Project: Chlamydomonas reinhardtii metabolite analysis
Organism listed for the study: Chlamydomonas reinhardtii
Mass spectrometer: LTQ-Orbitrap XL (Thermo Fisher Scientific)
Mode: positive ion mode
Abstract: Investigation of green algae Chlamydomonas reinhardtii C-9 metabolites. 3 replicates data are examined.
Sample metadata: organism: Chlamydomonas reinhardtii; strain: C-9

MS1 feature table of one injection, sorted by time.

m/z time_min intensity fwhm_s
434.187 18.99 1.5e5 18
255.107 18.99 9.2e4 15
507.129 18.99 6.3e4 18
235.175 18.99 5.8e4 84
810.380 18.99 4.8e4 88
538.234 18.99 4.7e4 15
549.991 19.03 6.2e4 40
527.158 19.03 5.3e4 18
786.206 19.03 4.9e4 12
764.224 19.03 4.6e4 12
278.063 19.03 4.4e4 107
309.131 19.08 6.7e4 590
994.938 19.08 6.2e4 37
608.100 19.13 1.8e5 29
348.080 19.13 1.6e5 25
348.062 19.13 1.3e5 34
225.016 19.13 1.1e5 62
652.064 19.13 9.7e4 32
985.451 19.13 5.4e4 28
957.347 19.13 5.4e4 31
511.993 19.13 5.0e4 32
810.945 19.13 4.7e4 174
977.146 19.13 3.7e4 22
414.016 19.13 3.0e4 46
630.082 19.17 1.8e5 32
739.097 19.17 1.7e5 25
761.079 19.17 9.6e4 25
1042.197 19.17 9.0e4 20
408.008 19.17 6.4e4 34
955.163 19.17 4.8e4 22
711.128 19.17 4.7e4 35
1005.928 19.17 4.7e4 40
1064.179 19.17 4.1e4 20
214.025 19.17 3.8e4 28
719.272 19.17 3.4e4 14
1157.478 19.17 3.3e4 22
1016.920 19.17 3.2e4 31
829.067 19.17 3.2e4 25
741.254 19.17 3.2e4 17
940.430 19.22 7.9e4 71
386.026 19.22 7.0e4 37
222.012 19.22 6.6e4 43
348.052 19.22 6.2e4 29
348.090 19.22 4.6e4 22
617.978 19.22 3.6e4 40
956.344 19.27 1.2e5 28
528.009 19.27 1.1e5 40
490.011 19.27 7.7e4 40
995.439 19.27 6.3e4 43
674.046 19.27 4.5e4 37
482.003 19.27 3.8e4 34
229.141 19.31 1.5e5 577
393.037 19.31 8.4e4 32
235.186 19.31 6.7e4 101
682.127 19.31 6.7e4 23
234.539 19.31 5.1e4 34
1006.430 19.31 5.0e4 34
755.269 19.31 4.4e4 17
704.109 19.31 3.3e4 14
609.301 19.31 2.9e4 263
357.046 19.36 1.1e5 26
237.046 19.36 5.0e4 20
173.056 19.36 4.5e4 17
733.287 19.36 4.0e4 20
234.998 19.36 3.6e4 32
175.071 19.41 1.1e5 20
565.209 19.46 1.9e5 39
512.196 19.46 3.4e4 38
359.210 19.50 4.5e4 27
335.074 19.55 1.4e5 14
357.055 19.55 8.8e4 14
362.130 19.55 5.4e4 21
549.111 19.55 3.4e4 24
234.108 19.60 1.7e5 21
224.029 19.60 8.6e4 28
490.258 19.60 4.7e4 45
377.811 19.60 3.3e4 35
246.011 19.60 3.2e4 28
831.290 19.65 4.1e4 25
201.147 19.65 4.0e4 52
202.082 19.65 2.9e4 19
1047.811 19.70 9.5e4 48
219.072 19.70 3.5e4 40
379.171 19.70 3.1e4 19
150.076 19.76 7.2e4 139
298.097 19.76 4.5e4 29
282.118 19.76 4.0e4 16
332.145 19.81 1.2e5 23
1397.080 19.81 4.4e4 45
299.082 19.81 3.4e4 23
1397.414 19.81 2.9e4 58
1048.062 19.87 1.1e5 48
261.119 19.87 8.0e4 20
1047.310 19.87 4.4e4 39
612.074 19.87 3.1e4 23
779.885 19.92 3.5e4 23
322.814 19.98 1.7e5 39
346.041 19.98 9.8e4 26
235.175 19.98 6.4e4 48
403.244 19.98 5.3e4 32
810.443 19.98 4.9e4 59
810.384 19.98 4.7e4 72
444.273 19.98 3.5e4 39
1123.627 19.98 3.3e4 75
483.718 20.03 9.6e4 45
1047.560 20.03 9.1e4 51
294.118 20.03 5.5e4 16
368.023 20.03 3.1e4 22
1048.312 20.08 7.3e4 39
204.102 20.08 3.3e4 19
1126.044 20.08 2.9e4 64
362.086 20.13 1.2e5 26
703.227 20.13 6.2e4 16
681.245 20.13 3.9e4 16
635.309 20.13 2.9e4 29
730.167 20.19 4.7e4 81
280.051 20.24 1.5e5 32
852.240 20.24 7.3e4 35
471.208 20.30 1.8e5 19
626.250 20.30 1.7e5 32
272.065 20.30 1.4e5 32
787.188 20.30 5.4e4 32
799.108 20.30 5.4e4 36
343.123 20.30 5.3e4 36
215.655 20.30 4.5e4 29
522.296 20.30 3.8e4 29
867.096 20.30 3.0e4 32
220.093 20.35 1.4e5 19
303.145 20.35 7.9e4 26
264.076 20.35 7.0e4 36
1074.494 20.35 5.0e4 36
810.872 20.35 3.0e4 65
235.185 20.40 6.1e4 181
187.144 20.40 4.2e4 51
378.080 20.45 3.2e4 26
1073.491 20.51 5.9e4 36
765.206 20.51 4.6e4 36
874.221 20.51 3.9e4 39
191.626 20.51 3.2e4 29
603.153 20.56 1.6e5 36
1026.372 20.56 1.4e5 16
300.565 20.56 1.3e5 19
731.121 20.56 1.1e5 36
1113.450 20.56 9.2e4 36
173.078 20.56 9.0e4 562
543.132 20.56 8.8e4 36
647.117 20.56 7.3e4 36
292.578 20.56 5.5e4 19
1535.497 20.56 5.3e4 13
1053.309 20.56 5.3e4 16
605.101 20.56 5.0e4 26
627.254 20.56 4.9e4 13
532.136 20.56 4.8e4 16
564.213 20.56 4.4e4 29
284.590 20.56 4.0e4 13
1314.584 20.56 3.8e4 16
524.150 20.56 3.7e4 19
299.183 20.56 3.5e4 564
611.119 20.56 3.4e4 36
1167.303 20.56 3.3e4 13
738.224 20.56 2.9e4 13
192.087 20.61 1.7e5 26
615.306 20.61 1.1e5 32
235.176 20.61 6.7e4 151
585.117 20.61 4.7e4 36
751.273 20.61 4.0e4 13
589.129 20.61 3.3e4 29
269.086 20.67 5.3e4 20
316.165 20.67 3.1e4 29
323.692 20.72 3.6e4 29
1458.767 20.72 3.5e4 55
1094.076 20.78 9.8e4 42
192.074 20.78 4.2e4 39
378.045 20.78 4.0e4 71
588.306 20.78 3.7e4 29
1459.101 20.78 3.5e4 29
1093.826 20.78 3.4e4 29
1094.327 20.83 9.7e4 39
194.139 20.83 6.1e4 36
171.582 20.83 4.9e4 23
342.156 20.83 4.3e4 30
194.066 20.83 3.4e4 20
689.211 20.89 8.6e4 20
445.133 20.89 3.1e4 29
368.023 20.94 1.1e5 29
175.099 20.94 6.6e4 23
436.010 20.94 5.1e4 29
170.065 20.94 3.5e4 23
1095.329 20.94 3.2e4 39
817.415 21.00 5.3e4 32
971.941 21.00 5.1e4 26
210.006 21.00 3.0e4 19
181.073 21.05 3.4e4 19
1330.125 21.10 3.1e4 36
267.155 21.16 3.9e4 22
535.270 21.21 3.5e4 48
586.303 21.26 8.6e4 25
358.122 21.26 6.7e4 16
476.740 21.26 5.1e4 25
843.454 21.26 5.0e4 158
272.191 21.26 4.5e4 524
225.639 21.26 3.5e4 29
807.927 21.26 3.1e4 29
445.193 21.32 7.8e4 22
1361.762 21.32 6.7e4 125
684.256 21.32 2.9e4 19
689.211 21.37 9.1e4 19
196.122 21.42 1.5e5 29
180.136 21.42 1.0e5 32
309.138 21.42 5.9e4 45
378.043 21.42 4.4e4 139
505.188 21.42 3.3e4 38
684.834 21.47 4.8e4 19
186.060 21.47 3.6e4 19
498.901 21.47 3.3e4 80
849.301 21.47 3.2e4 41
501.272 21.47 3.0e4 32
425.154 21.53 1.6e5 35
823.410 21.53 3.5e4 135
352.203 21.58 1.1e5 25
225.132 21.58 7.2e4 25
541.948 21.58 3.1e4 38
558.202 21.63 1.7e5 45
372.470 21.63 1.2e5 32
675.348 21.63 3.9e4 32
426.091 21.63 3.0e4 54
515.288 21.74 3.3e4 29
235.186 21.80 8.4e4 139
672.820 21.80 6.7e4 32
423.728 21.80 4.9e4 32
210.097 21.80 3.7e4 19
269.161 21.85 1.8e5 26
1214.963 21.85 8.5e4 39
1215.298 21.90 4.9e4 48
1067.820 21.90 4.7e4 25
193.131 21.90 3.4e4 75
1214.294 21.90 3.2e4 38
770.904 21.90 3.2e4 29
265.139 21.95 6.4e4 22
150.076 22.01 6.7e4 113
183.610 22.01 5.1e4 32
343.216 22.01 4.9e4 28
287.117 22.01 4.9e4 22
664.828 22.01 3.4e4 22
235.191 22.01 3.4e4 101
322.187 22.06 1.7e5 26
1214.629 22.06 7.2e4 39
414.160 22.06 3.8e4 19
170.603 22.06 3.4e4 36
296.179 22.11 1.4e5 26
703.831 22.11 4.2e4 26
310.185 22.11 4.0e4 33
184.112 22.11 3.0e4 109
588.806 22.17 1.2e5 32
174.135 22.22 1.6e5 49
452.187 22.22 1.5e5 20
209.946 22.22 4.7e4 194
294.181 22.27 1.7e5 26
230.660 22.27 1.5e5 26
300.707 22.27 9.4e4 26
1147.757 22.27 7.0e4 145
1120.729 22.27 6.7e4 279
844.457 22.27 3.4e4 46
689.211 22.33 1.3e5 17
181.103 22.33 1.2e5 26
180.124 22.33 9.0e4 36
810.946 22.33 4.7e4 155
684.256 22.33 4.6e4 17
667.229 22.33 3.2e4 10
504.771 22.39 1.3e5 26
1274.341 22.39 3.7e4 17
361.198 22.39 3.4e4 26
166.086 22.39 3.3e4 85
881.325 22.39 3.0e4 30
414.721 22.39 2.9e4 30
863.045 22.44 1.0e5 122
1146.754 22.44 9.5e4 145
617.807 22.44 8.6e4 30
1362.263 22.44 4.3e4 242
204.967 22.44 3.1e4 136
235.175 22.50 6.3e4 112
799.415 22.50 5.3e4 27
432.026 22.55 1.7e5 119
424.192 22.55 4.3e4 20
558.765 22.55 4.0e4 29
287.076 22.61 1.5e5 16
573.145 22.61 6.7e4 23
437.261 22.61 5.9e4 29
1273.672 22.61 3.8e4 42
1274.006 22.61 3.8e4 52
395.166 22.61 3.4e4 23
415.448 22.66 1.2e5 139
810.381 22.66 5.4e4 226
906.924 22.66 4.6e4 29
708.256 22.72 4.6e4 19
730.237 22.72 4.0e4 26
333.192 22.72 3.6e4 23
381.150 22.72 3.5e4 23
1073.595 22.72 3.1e4 23
1429.532 22.77 6.1e4 26
177.610 22.77 4.6e4 29
255.047 22.77 3.9e4 16
570.827 22.77 3.9e4 194
318.054 22.77 3.0e4 16
259.645 22.77 2.9e4 29
1407.551 22.82 9.4e4 29
851.264 22.82 7.2e4 19
166.121 22.82 5.6e4 32
411.454 22.82 4.7e4 107
829.282 22.82 4.7e4 16
411.704 22.82 3.5e4 83
190.108 22.82 3.3e4 32
1123.627 22.82 3.2e4 104
609.304 22.82 3.1e4 151
415.197 22.88 1.4e5 84
744.865 22.88 7.1e4 23
319.140 22.88 5.6e4 23
273.003 22.88 5.4e4 19
749.414 22.88 5.1e4 36
179.128 22.88 4.9e4 29
432.727 22.88 3.5e4 26
838.925 22.93 3.6e4 164
235.170 22.93 3.1e4 42
282.078 22.93 2.9e4 16
539.219 22.98 6.0e4 13
193.100 22.98 4.4e4 16
810.385 22.98 3.5e4 39
151.115 22.98 2.9e4 46
217.105 23.04 1.5e5 839
175.090 23.04 1.4e5 365
459.067 23.04 8.7e4 19
176.105 23.04 5.9e4 26
510.193 23.04 5.2e4 16
163.595 23.04 5.1e4 49
231.035 23.04 4.6e4 23
221.059 23.04 3.6e4 42
419.441 23.04 3.2e4 68
1207.057 23.09 1.8e5 33
903.312 23.09 8.3e4 16
259.072 23.09 7.1e4 20
323.069 23.09 6.5e4 26
281.054 23.09 6.5e4 20
494.209 23.09 5.2e4 20
1247.477 23.09 5.1e4 16
805.040 23.09 4.1e4 26
534.936 23.09 4.1e4 39
494.264 23.09 3.4e4 13
527.158 23.09 3.3e4 13
563.149 23.09 2.9e4 29
470.753 23.09 2.9e4 23
189.135 23.15 1.6e5 20
173.128 23.15 3.7e4 16
1082.887 23.15 3.7e4 33
646.317 23.20 1.8e5 36
244.075 23.20 3.0e4 23
411.203 23.25 5.1e4 41
654.357 23.31 1.3e5 33
345.103 23.31 1.1e5 30
533.762 23.31 5.6e4 33
1154.517 23.31 5.4e4 26
694.188 23.31 5.4e4 26
505.176 23.31 4.8e4 30
893.174 23.31 4.4e4 30
747.170 23.31 4.0e4 30
432.527 23.31 3.6e4 147
686.202 23.31 3.0e4 20
325.113 23.36 1.6e5 26
765.206 23.36 1.3e5 30
825.186 23.36 9.9e4 23
705.185 23.36 9.6e4 30
1275.503 23.36 8.7e4 30
720.141 23.36 6.7e4 30
1350.479 23.36 6.4e4 17
767.154 23.36 4.0e4 26
1084.224 23.36 3.1e4 23
809.171 23.36 2.9e4 30
173.116 23.42 1.8e5 26
159.113 23.42 1.5e5 54
178.600 23.42 3.3e4 20
181.126 23.42 3.0e4 29
195.123 23.42 2.9e4 136
187.144 23.47 1.8e5 61
907.253 23.47 1.7e5 13
241.036 23.47 6.8e4 16
345.224 23.47 6.7e4 23
186.124 23.47 4.7e4 26
262.140 23.47 4.7e4 20
890.939 23.47 3.9e4 23
375.235 23.47 3.7e4 30
291.130 23.53 1.5e5 22
284.995 23.53 1.2e5 20
242.030 23.53 1.1e5 16
263.013 23.53 9.1e4 16
306.977 23.53 5.7e4 16
168.492 23.53 5.2e4 16
494.198 23.53 4.9e4 20
154.987 23.53 3.2e4 16
394.224 23.53 3.1e4 31
185.540 23.58 8.3e4 18
241.025 23.58 4.8e4 16
